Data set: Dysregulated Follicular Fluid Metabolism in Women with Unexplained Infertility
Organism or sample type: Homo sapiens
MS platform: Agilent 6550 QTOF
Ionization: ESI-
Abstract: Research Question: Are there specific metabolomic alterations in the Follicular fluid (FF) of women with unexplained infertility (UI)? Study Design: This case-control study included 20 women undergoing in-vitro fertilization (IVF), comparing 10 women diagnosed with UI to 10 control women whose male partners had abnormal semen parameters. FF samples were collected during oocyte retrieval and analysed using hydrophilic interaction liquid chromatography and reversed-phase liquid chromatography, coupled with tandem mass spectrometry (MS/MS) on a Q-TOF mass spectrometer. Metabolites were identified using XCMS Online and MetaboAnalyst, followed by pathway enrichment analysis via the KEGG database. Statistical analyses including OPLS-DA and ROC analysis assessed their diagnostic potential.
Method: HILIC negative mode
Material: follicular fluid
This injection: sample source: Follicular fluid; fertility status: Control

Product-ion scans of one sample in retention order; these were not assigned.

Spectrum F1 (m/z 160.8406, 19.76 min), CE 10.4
strong (>30%): 116.9023 124.8765 143.8662 160.8431
medium (5-30%): 141.8643

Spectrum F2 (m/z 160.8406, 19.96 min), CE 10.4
strong (>30%): 116.9167 143.8369 143.8566 159.0176

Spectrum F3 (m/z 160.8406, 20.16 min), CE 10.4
strong (>30%): 129.8528 160.8405
medium (5-30%): 114.9018 125.8772

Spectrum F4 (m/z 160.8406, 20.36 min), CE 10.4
strong (>30%): 160.8411
medium (5-30%): 116.0411 118.0165 118.0300 129.8459 143.8662
weak (<5%): 143.8829

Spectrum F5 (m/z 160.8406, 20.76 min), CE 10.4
strong (>30%): 160.8426
medium (5-30%): 116.9767 120.9378 124.8904 143.8624

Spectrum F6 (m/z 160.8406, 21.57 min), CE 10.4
strong (>30%): 160.8389
medium (5-30%): 116.9881 118.0036
weak (<5%): 123.8811 143.8662

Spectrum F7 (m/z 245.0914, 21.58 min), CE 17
strong (>30%): 116.0461 117.0528 142.0675 203.0760 245.0935
medium (5-30%): 117.0372 118.9189 130.0604 130.9913 132.8809 158.8464 187.0211 188.0647 201.0916 204.0440 204.0903 206.9157 224.9457

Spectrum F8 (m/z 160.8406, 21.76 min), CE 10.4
strong (>30%): 160.8431
medium (5-30%): 160.8065
weak (<5%): 161.0879

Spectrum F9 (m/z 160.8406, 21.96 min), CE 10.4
strong (>30%): 160.8385
medium (5-30%): 124.8930 129.8498 145.2435

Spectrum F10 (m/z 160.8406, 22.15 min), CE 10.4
strong (>30%): 143.8585 160.8409
medium (5-30%): 120.9386 143.8829

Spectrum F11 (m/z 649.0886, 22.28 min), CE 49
strong (>30%): 241.0022 241.0148 298.0264 310.0306
medium (5-30%): 197.0156 246.0076 252.0168 252.0395 254.0499 266.0439 266.9571 268.9954 292.0266 297.9904 311.0341 341.9815 342.0074 344.0229

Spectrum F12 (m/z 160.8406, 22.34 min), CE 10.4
strong (>30%): 120.9226 160.8436
medium (5-30%): 123.9988 130.0841 142.8885 142.9322

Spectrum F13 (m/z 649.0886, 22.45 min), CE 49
strong (>30%): 298.0181 298.0347 310.0311 342.0030
medium (5-30%): 128.0342 159.9809 208.9869 216.9904 240.9797 241.0125 252.0281 254.0262 266.0424 266.9930 272.0946 280.0125 292.0244 311.0401

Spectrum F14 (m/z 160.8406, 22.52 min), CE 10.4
strong (>30%): 160.8401
medium (5-30%): 118.0224 120.9379 125.8552 143.8579

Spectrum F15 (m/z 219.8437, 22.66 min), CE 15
strong (>30%): 166.8647 201.8141 201.8335 203.8069 203.8312
medium (5-30%): 101.9250 154.9947 167.8468 168.8612 184.8746 185.8605 185.8744 186.8681 187.8507 192.9517 202.8111 202.8273 219.8463

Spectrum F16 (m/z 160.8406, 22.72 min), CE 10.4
strong (>30%): 160.8391
medium (5-30%): 125.8656 132.0173 143.5615

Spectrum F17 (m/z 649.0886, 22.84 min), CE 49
strong (>30%): 241.0102 298.0334 310.0298 342.0055
medium (5-30%): 128.0348 143.0459 192.9934 240.9706 248.0358 266.0464 266.9896 292.0186 298.0142 309.9871 311.0432 343.0073 344.0027 344.0246

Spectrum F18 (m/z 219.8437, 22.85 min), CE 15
strong (>30%): 166.8669 201.8014 201.8307 203.7976 203.8320
medium (5-30%): 104.9911 147.8827 166.8425 168.8379 168.8627 183.8698 185.8273 185.8692 186.8311 195.8907 202.8297 204.8337 219.8401

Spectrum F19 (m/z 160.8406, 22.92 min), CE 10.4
strong (>30%): 160.8394
medium (5-30%): 117.9543 118.0271 129.8653 143.8620
